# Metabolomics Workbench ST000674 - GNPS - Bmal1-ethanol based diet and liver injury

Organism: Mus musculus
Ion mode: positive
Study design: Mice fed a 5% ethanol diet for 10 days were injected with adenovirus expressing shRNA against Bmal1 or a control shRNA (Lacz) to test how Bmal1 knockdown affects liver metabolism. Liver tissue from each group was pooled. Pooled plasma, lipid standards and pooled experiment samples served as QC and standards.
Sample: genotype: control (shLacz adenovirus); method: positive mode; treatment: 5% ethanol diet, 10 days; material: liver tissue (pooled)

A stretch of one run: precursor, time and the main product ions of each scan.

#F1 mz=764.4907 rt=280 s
143.1172 30
143.1546 29
144.1160 10
144.1375 10
144.1563 9
509.1904 15
565.2448 30
579.5347 14
588.4705 15
621.3075 96
622.3124 9
623.5032 100
663.3176 14
704.2922 18

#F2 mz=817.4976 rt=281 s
184.0733 67
185.0758 8
459.2463 11
479.2202 13
532.4109 6
622.4862 6
643.2986 7
644.3128 7
676.5290 8
757.2434 6
783.5742 10
799.5463 15
799.5724 11
817.5068 100

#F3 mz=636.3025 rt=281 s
184.0721 15
215.1338 7
522.9644 8
565.2416 13
574.1882 6
601.4352 6
619.3081 12
621.2832 12
621.3090 100

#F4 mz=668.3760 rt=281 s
337.1832 2
434.1549 3
510.1928 5
511.1892 6
567.2571 6
622.3105 12
623.3181 76
627.3115 5
668.3723 100

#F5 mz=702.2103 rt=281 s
207.0334 6
223.0656 17
267.0008 17
281.0529 24
297.0825 9
341.0173 39
355.0710 77
371.1020 67
429.0903 51
445.1201 44
643.2928 5
644.2967 16
667.1769 13
702.2114 100

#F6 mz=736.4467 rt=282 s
116.1058 2
116.1442 57
429.3768 2
547.4733 50
595.4839 5
622.3282 2
736.4449 100

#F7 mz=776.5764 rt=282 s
184.0736 18
495.4101 1
591.4976 1
601.5114 1
617.5205 3
635.4860 1
635.5203 2
758.5677 25
774.0898 1
776.5772 100

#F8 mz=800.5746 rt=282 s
184.0737 20
641.5143 11
659.5249 3
782.5665 67
800.5729 100

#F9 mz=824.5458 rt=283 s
184.0745 25
325.2765 6
339.2893 5
385.2734 4
621.3082 5
665.5142 10
683.5296 6
704.3031 8
806.5648 100
807.5238 5

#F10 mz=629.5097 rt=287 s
221.1161 7
253.1873 7
253.1996 9
271.2018 11
293.2121 9
307.2424 14
325.2523 11
335.2393 16
353.2475 87
371.2599 100
389.2728 93
431.3170 12
611.4873 7
612.4408 9

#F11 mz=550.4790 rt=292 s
88.1145 51
132.1405 19
165.0934 8
173.0263 9
284.0872 7
355.0742 6
383.3654 17
391.3136 6
391.3987 11
429.3809 7
490.2438 21
507.3701 100
532.4142 83
550.4810 85

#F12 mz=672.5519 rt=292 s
199.1576 8
335.2396 31
353.2469 50
371.2581 86
389.2710 100
399.2440 19
467.3776 8
495.4094 9
627.4189 59
655.3145 17
655.4567 16
655.5091 10
655.5350 9
672.5428 43
